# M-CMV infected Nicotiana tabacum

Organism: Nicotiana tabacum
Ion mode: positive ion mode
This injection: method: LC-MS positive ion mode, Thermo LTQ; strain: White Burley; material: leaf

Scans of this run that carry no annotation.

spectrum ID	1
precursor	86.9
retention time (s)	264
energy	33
86.9 : 100%; 69.0 : 1%
END

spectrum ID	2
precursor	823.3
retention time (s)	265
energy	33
661.2 : 100%; 629.3 : 92%; 791.6 : 56%; 791.0 : 22%; 659.4 : 15%
805.3 : 11%; 789.6 : 9%; 347.4 : 9%; 643.4 : 7%; 773.4 : 5%
611.6 : 5%; 755.4 : 5%; 271.2 : 4%; 585.2 : 4%; 803.5 : 4%
804.4 : 3%; 329.4 : 3%; 587.4 : 2%; 627.4 : 2%; 477.2 : 2%
740.5 : 2%; 684.5 : 2%
END

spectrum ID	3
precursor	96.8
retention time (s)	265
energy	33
95.9 : 100%; 97.0 : 69%
END

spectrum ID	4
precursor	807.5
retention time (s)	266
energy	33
645.3 : 100%; 775.5 : 59%; 613.4 : 41%; 684.3 : 19%; 522.4 : 6%
652.5 : 5%; 492.4 : 3%; 643.5 : 2%; 490.4 : 2%; 776.4 : 2%
448.4 : 2%; 773.4 : 1%; 460.2 : 1%; 595.4 : 1%; 757.5 : 1%
END

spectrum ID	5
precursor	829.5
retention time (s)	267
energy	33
797.6 : 100%; 798.5 : 32%; 753.6 : 2%; 676.4 : 1%
END

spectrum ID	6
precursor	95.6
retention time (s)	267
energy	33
95.9 : 100%; 93.0 : 1%
END

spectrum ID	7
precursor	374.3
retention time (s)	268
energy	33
357.1 : 100%; 253.1 : 16%; 235.1 : 12%; 339.1 : 9%; 328.4 : 2%
338.0 : 1%
END

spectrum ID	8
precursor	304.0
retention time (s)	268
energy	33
286.9 : 100%; 199.1 : 20%; 285.3 : 11%; 267.3 : 2%; 111.1 : 2%
269.2 : 1%; 243.1 : 1%; 257.0 : 1%; 227.2 : 1%
END

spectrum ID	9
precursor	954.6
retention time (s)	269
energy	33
792.4 : 100%; 793.5 : 14%; 831.5 : 11%; 669.4 : 9%; 627.4 : 9%
639.6 : 8%; 760.5 : 8%; 922.6 : 6%; 639.0 : 3%; 923.6 : 3%
628.5 : 2%; 611.5 : 2%; 761.7 : 1%; 759.8 : 1%; 774.6 : 1%
640.5 : 1%; 595.5 : 1%; 832.5 : 1%
END

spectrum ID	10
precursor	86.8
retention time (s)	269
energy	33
86.9 : 100%; 69.0 : 2%
END

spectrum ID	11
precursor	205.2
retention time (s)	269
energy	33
187.0 : 100%; 186.0 : 29%; 170.2 : 18%; 169.2 : 6%; 148.9 : 6%
188.0 : 5%; 172.8 : 2%; 174.0 : 1%; 168.5 : 1%
END

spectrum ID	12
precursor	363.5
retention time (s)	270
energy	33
345.3 : 100%; 346.3 : 22%; 277.3 : 11%; 344.5 : 9%; 316.3 : 3%
327.4 : 2%; 195.2 : 2%; 332.4 : 2%; 328.4 : 2%; 317.2 : 1%
318.4 : 1%; 331.2 : 1%; 278.4 : 1%; 251.1 : 1%
END

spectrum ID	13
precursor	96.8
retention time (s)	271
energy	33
95.9 : 100%; 96.9 : 70%
END

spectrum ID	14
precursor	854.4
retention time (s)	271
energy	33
459.4 : 100%; 477.5 : 84%; 639.5 : 63%; 621.5 : 60%; 603.5 : 31%
495.4 : 30%; 783.5 : 28%; 585.6 : 18%; 573.6 : 12%; 441.5 : 10%
730.5 : 9%; 801.6 : 8%; 821.5 : 7%; 567.6 : 7%; 638.8 : 6%
367.3 : 6%; 267.4 : 6%; 385.4 : 6%; 429.4 : 6%; 765.4 : 5%
800.9 : 5%; 433.5 : 5%
END

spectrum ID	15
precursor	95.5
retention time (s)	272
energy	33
67.1 : 100%
END

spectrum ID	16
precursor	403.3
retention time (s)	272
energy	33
385.2 : 100%; 234.0 : 66%; 357.3 : 58%; 359.3 : 23%; 190.1 : 18%
313.2 : 17%; 386.3 : 15%; 358.2 : 13%; 356.3 : 7%; 216.2 : 6%
235.2 : 6%; 208.1 : 5%; 339.3 : 4%; 360.4 : 3%; 314.3 : 2%
191.2 : 2%; 312.1 : 2%; 340.3 : 1%; 217.1 : 1%
END

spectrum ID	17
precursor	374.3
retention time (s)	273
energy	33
357.1 : 100%; 356.5 : 21%; 235.0 : 20%; 339.0 : 12%; 253.1 : 10%
END

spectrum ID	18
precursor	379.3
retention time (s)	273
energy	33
335.3 : 100%; 275.1 : 64%; 231.2 : 13%; 336.4 : 13%; 293.3 : 10%
276.2 : 9%; 232.3 : 2%; 361.4 : 2%; 360.8 : 2%
END

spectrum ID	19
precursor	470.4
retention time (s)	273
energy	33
453.4 : 100%
END

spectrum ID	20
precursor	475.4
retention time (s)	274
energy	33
457.4 : 100%; 456.3 : 92%; 431.3 : 33%; 439.2 : 28%; 347.0 : 19%
438.2 : 16%; 458.5 : 13%; 383.4 : 12%; 440.2 : 11%; 444.7 : 10%
405.2 : 9%; 348.2 : 8%; 430.5 : 7%; 449.4 : 7%; 445.5 : 6%
387.9 : 5%; 420.6 : 5%; 406.5 : 5%; 331.3 : 5%; 179.1 : 5%
443.4 : 5%; 339.6 : 4%
END

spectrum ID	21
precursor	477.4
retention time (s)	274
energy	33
324.3 : 100%; 201.0 : 30%; 325.2 : 30%; 323.4 : 20%; 315.4 : 10%
459.5 : 9%; 307.3 : 5%; 430.2 : 5%; 203.0 : 4%; 431.3 : 4%
202.0 : 4%; 357.5 : 3%; 176.1 : 3%; 460.4 : 2%; 326.4 : 2%
432.2 : 2%; 458.3 : 2%; 185.1 : 2%; 441.2 : 2%; 235.3 : 1%
316.4 : 1%; 269.1 : 1%
END

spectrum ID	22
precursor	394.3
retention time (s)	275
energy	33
377.1 : 100%; 209.2 : 89%; 191.1 : 12%; 375.7 : 2%; 341.2 : 1%
135.0 : 1%
END

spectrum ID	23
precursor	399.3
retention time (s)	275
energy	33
339.2 : 100%; 381.3 : 98%; 355.3 : 84%; 380.4 : 45%; 309.4 : 42%
363.4 : 33%; 382.2 : 24%; 353.4 : 18%; 340.3 : 17%; 236.9 : 17%
277.3 : 17%; 308.6 : 15%; 311.2 : 13%; 310.4 : 13%; 366.4 : 13%
295.3 : 12%; 379.4 : 11%; 367.3 : 10%; 201.4 : 10%; 281.2 : 10%
231.2 : 10%; 313.3 : 9%
END

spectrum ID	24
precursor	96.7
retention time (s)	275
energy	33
95.9 : 100%; 97.0 : 59%
END

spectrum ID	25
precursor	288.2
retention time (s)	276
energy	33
253.1 : 100%; 252.5 : 29%; 270.0 : 19%; 269.2 : 10%; 217.1 : 4%
271.1 : 4%; 127.1 : 4%; 235.2 : 3%; 225.0 : 2%; 199.2 : 2%
134.9 : 1%; 221.0 : 1%; 191.1 : 1%
END

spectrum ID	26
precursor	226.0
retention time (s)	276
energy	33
209.1 : 100%
END

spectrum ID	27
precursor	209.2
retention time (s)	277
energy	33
134.0 : 100%; 135.0 : 61%; 133.0 : 25%; 136.1 : 10%
END

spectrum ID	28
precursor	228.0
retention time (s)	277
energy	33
210.0 : 100%; 211.1 : 3%
END

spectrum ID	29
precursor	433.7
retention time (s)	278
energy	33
415.4 : 100%; 397.3 : 89%; 416.4 : 40%; 379.4 : 23%; 414.4 : 21%
401.0 : 17%; 389.4 : 12%; 398.4 : 12%; 387.3 : 11%; 321.1 : 11%
271.3 : 9%; 286.2 : 9%; 313.4 : 9%; 386.4 : 8%; 254.9 : 7%
293.4 : 7%; 323.0 : 7%; 396.2 : 6%; 217.2 : 6%; 399.3 : 6%
232.3 : 5%; 277.2 : 5%
END

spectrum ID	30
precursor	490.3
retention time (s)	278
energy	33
473.3 : 100%
END

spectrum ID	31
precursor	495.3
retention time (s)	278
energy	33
477.4 : 100%; 327.4 : 55%; 478.4 : 36%; 476.4 : 35%; 255.1 : 25%
459.4 : 22%; 421.4 : 20%; 420.4 : 18%; 438.4 : 18%; 451.4 : 15%
379.6 : 14%; 460.7 : 14%; 315.0 : 14%; 448.4 : 14%; 449.4 : 14%
328.4 : 14%; 381.3 : 10%; 270.5 : 10%; 462.5 : 10%; 398.2 : 8%
452.2 : 8%; 363.5 : 8%
END

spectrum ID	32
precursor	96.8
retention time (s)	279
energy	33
96.0 : 100%; 97.0 : 61%
END

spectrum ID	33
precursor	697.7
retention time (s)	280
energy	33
469.4 : 100%; 470.4 : 17%; 535.6 : 1%
END

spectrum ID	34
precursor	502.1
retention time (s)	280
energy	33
287.3 : 100%; 269.2 : 96%; 449.3 : 52%; 484.1 : 23%; 431.4 : 17%
259.3 : 15%; 203.3 : 9%; 413.4 : 8%; 213.3 : 7%; 229.2 : 7%
305.2 : 6%; 227.2 : 5%; 199.2 : 5%; 173.1 : 5%; 395.3 : 5%
185.2 : 4%; 191.1 : 4%; 304.4 : 4%; 483.4 : 4%; 189.2 : 4%
201.3 : 4%; 157.2 : 3%
END

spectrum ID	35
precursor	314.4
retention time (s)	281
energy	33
192.1 : 100%; 134.9 : 56%; 193.2 : 44%; 134.0 : 39%; 194.1 : 8%
133.0 : 6%; 282.3 : 3%; 136.0 : 2%
END

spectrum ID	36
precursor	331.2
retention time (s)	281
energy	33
313.4 : 100%; 314.3 : 41%; 295.3 : 24%; 312.5 : 23%; 257.3 : 16%
316.1 : 12%; 192.0 : 10%; 285.2 : 9%; 298.6 : 9%; 299.3 : 7%
311.3 : 5%; 277.2 : 5%; 284.3 : 5%; 288.4 : 4%; 268.5 : 4%
287.2 : 4%; 300.5 : 3%; 209.1 : 3%; 258.2 : 3%; 267.1 : 3%
270.2 : 3%; 253.2 : 3%
END

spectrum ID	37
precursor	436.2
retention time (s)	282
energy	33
401.3 : 100%; 419.2 : 17%; 418.5 : 4%; 361.4 : 1%; 417.3 : 1%
245.1 : 1%
END

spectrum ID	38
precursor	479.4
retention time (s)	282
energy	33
275.2 : 100%; 317.2 : 87%; 423.3 : 86%; 299.3 : 37%; 261.2 : 20%
415.1 : 17%; 424.3 : 15%; 318.4 : 12%; 257.2 : 10%; 245.0 : 9%
276.2 : 9%; 300.3 : 6%; 359.3 : 5%; 253.0 : 4%; 461.2 : 4%
460.2 : 4%; 262.3 : 4%; 414.3 : 3%; 203.1 : 3%; 235.2 : 2%
243.1 : 2%; 443.2 : 2%
END

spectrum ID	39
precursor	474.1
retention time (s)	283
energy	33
295.0 : 100%; 277.2 : 69%; 456.2 : 11%; 455.4 : 10%; 429.3 : 8%
148.9 : 7%; 438.4 : 5%; 437.4 : 4%; 457.3 : 4%; 430.4 : 3%
204.9 : 3%; 313.2 : 3%; 441.3 : 2%; 439.4 : 2%; 311.5 : 2%
443.5 : 2%; 427.2 : 2%; 442.4 : 2%; 428.3 : 2%; 203.1 : 1%
293.3 : 1%; 444.4 : 1%
END

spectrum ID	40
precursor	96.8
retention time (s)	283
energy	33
95.8 : 100%; 96.9 : 48%
END

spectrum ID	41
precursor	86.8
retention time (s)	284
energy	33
86.8 : 100%; 68.9 : 1%
END

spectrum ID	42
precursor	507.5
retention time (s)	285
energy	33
327.3 : 100%; 329.3 : 29%; 328.3 : 20%; 489.3 : 18%; 203.2 : 17%
309.4 : 9%; 330.3 : 7%; 490.5 : 6%; 460.4 : 5%; 461.4 : 4%
201.1 : 2%; 310.4 : 2%; 204.1 : 1%; 345.5 : 1%
END

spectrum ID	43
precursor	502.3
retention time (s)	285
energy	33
287.3 : 100%; 269.2 : 33%; 235.2 : 14%; 305.3 : 13%; 449.5 : 10%
484.4 : 8%; 431.2 : 7%; 259.1 : 7%; 483.3 : 6%; 229.3 : 6%
485.6 : 6%; 467.1 : 5%; 339.3 : 5%; 466.2 : 4%; 207.2 : 4%
304.6 : 4%; 213.1 : 4%; 469.3 : 3%; 203.2 : 3%; 253.2 : 3%
413.4 : 3%; 193.2 : 3%
END

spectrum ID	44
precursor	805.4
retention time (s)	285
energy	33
643.2 : 100%; 773.5 : 94%; 611.4 : 76%; 772.5 : 7%; 490.5 : 3%
357.4 : 2%; 458.4 : 2%; 771.3 : 1%; 325.4 : 1%; 487.4 : 1%
737.6 : 1%; 745.6 : 1%; 755.5 : 1%
END

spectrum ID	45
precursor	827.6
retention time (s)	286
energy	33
795.5 : 100%; 796.6 : 35%; 541.4 : 4%; 542.5 : 1%
END

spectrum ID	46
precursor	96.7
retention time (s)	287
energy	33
96.8 : 100%; 95.9 : 96%
END

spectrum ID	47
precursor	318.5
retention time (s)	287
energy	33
256.3 : 100%; 257.3 : 19%; 300.4 : 11%; 301.4 : 2%
END

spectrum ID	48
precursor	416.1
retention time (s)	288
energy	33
398.1 : 100%; 201.1 : 58%; 219.2 : 53%; 381.2 : 15%; 203.2 : 14%
397.5 : 14%; 119.0 : 12%; 159.1 : 7%; 173.2 : 6%; 380.6 : 2%
145.2 : 2%; 131.0 : 1%; 363.2 : 1%; 253.2 : 1%; 147.1 : 1%
END

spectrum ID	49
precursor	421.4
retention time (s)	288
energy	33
387.0 : 100%; 403.2 : 49%; 209.2 : 37%; 237.2 : 37%; 341.3 : 21%
185.0 : 18%; 203.1 : 16%; 385.3 : 16%; 191.2 : 12%; 173.0 : 8%
219.1 : 8%; 284.1 : 7%; 407.6 : 5%; 389.1 : 5%; 204.2 : 5%
287.4 : 4%; 401.8 : 4%; 350.4 : 4%; 301.5 : 4%; 373.5 : 3%
304.9 : 3%; 395.0 : 3%
END

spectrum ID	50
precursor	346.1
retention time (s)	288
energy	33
293.2 : 100%; 213.0 : 91%; 275.2 : 74%; 173.0 : 70%; 311.3 : 46%
155.0 : 24%; 310.7 : 20%; 195.1 : 15%; 327.2 : 7%; 329.1 : 7%
328.1 : 6%; 257.3 : 5%; 235.2 : 3%; 309.2 : 3%; 109.0 : 1%
239.1 : 1%; 199.0 : 1%; 313.3 : 1%
END

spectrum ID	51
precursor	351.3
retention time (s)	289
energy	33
333.3 : 100%; 281.3 : 50%; 235.1 : 39%; 334.4 : 18%; 253.2 : 11%
315.4 : 9%; 282.3 : 6%; 236.2 : 5%; 195.1 : 4%; 254.4 : 3%
318.4 : 2%; 264.1 : 2%; 277.4 : 1%; 316.4 : 1%; 263.2 : 1%
283.3 : 1%; 171.1 : 1%; 269.3 : 1%
END

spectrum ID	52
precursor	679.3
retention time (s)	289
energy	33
351.4 : 100%; 516.5 : 19%; 517.6 : 9%; 333.2 : 9%; 661.7 : 7%
315.4 : 6%; 660.8 : 4%; 563.4 : 4%; 518.7 : 4%; 515.6 : 4%
643.4 : 3%; 499.5 : 2%; 662.6 : 2%; 646.6 : 2%; 647.8 : 1%
263.3 : 1%; 352.5 : 1%; 565.6 : 1%; 487.0 : 1%; 635.5 : 1%
END

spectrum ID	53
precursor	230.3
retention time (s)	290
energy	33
212.3 : 100%; 213.2 : 20%; 84.9 : 2%; 70.9 : 2%; 197.2 : 2%
211.1 : 2%
END

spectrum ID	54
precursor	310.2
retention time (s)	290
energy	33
292.9 : 100%; 162.9 : 12%; 145.0 : 3%; 291.3 : 1%; 180.1 : 1%
END

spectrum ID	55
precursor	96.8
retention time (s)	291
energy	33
96.9 : 100%; 55.0 : 1%
END

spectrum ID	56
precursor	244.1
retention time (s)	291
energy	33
226.1 : 100%
END

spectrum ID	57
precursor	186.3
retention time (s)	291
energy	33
71.0 : 100%; 85.0 : 66%; 56.8 : 64%; 169.1 : 15%; 99.1 : 8%
167.0 : 8%; 168.2 : 7%; 72.0 : 4%; 110.0 : 4%; 112.8 : 4%
154.0 : 4%; 86.1 : 3%; 57.9 : 2%; 151.0 : 2%; 139.1 : 2%
157.1 : 2%; 98.4 : 1%; 153.1 : 1%; 186.3 : 1%; 149.8 : 1%
111.0 : 1%
END

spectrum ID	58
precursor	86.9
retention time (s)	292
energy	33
86.9 : 100%; 68.9 : 2%
END

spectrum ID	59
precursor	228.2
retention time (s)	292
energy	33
193.2 : 100%; 211.1 : 74%; 175.0 : 57%; 210.2 : 38%; 97.1 : 4%
151.2 : 3%; 109.0 : 3%; 95.0 : 3%; 159.0 : 3%; 129.0 : 2%
147.1 : 2%; 212.1 : 2%; 119.0 : 2%; 135.0 : 2%; 133.1 : 2%
155.1 : 1%; 111.1 : 1%; 115.1 : 1%; 127.1 : 1%; 113.1 : 1%
121.1 : 1%; 137.0 : 1%
END

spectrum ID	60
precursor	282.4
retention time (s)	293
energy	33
250.1 : 100%; 251.3 : 15%
END

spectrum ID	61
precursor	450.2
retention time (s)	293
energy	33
415.5 : 100%; 433.1 : 16%; 432.4 : 4%; 431.3 : 4%; 245.2 : 2%
287.3 : 2%; 413.5 : 2%; 417.2 : 2%
END

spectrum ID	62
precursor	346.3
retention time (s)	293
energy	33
172.9 : 100%; 293.2 : 78%; 213.0 : 67%; 311.3 : 50%; 275.4 : 47%
155.0 : 28%; 310.7 : 21%; 329.2 : 14%; 328.3 : 11%; 327.4 : 10%
195.1 : 9%; 253.1 : 8%; 309.2 : 4%; 257.3 : 4%; 235.2 : 3%
313.2 : 3%; 314.4 : 3%; 199.1 : 2%; 210.4 : 2%; 289.3 : 2%
299.3 : 2%; 326.7 : 2%
END

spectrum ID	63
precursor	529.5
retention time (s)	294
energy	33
349.4 : 100%; 350.3 : 18%; 203.0 : 17%; 367.4 : 14%; 499.5 : 10%
511.5 : 7%; 409.5 : 6%; 498.5 : 5%; 485.6 : 5%; 500.6 : 4%
512.4 : 3%; 510.5 : 3%; 368.5 : 3%; 403.4 : 2%; 250.2 : 2%
351.3 : 2%; 348.4 : 2%; 493.5 : 2%; 443.4 : 1%; 438.7 : 1%
281.4 : 1%; 410.6 : 1%
END
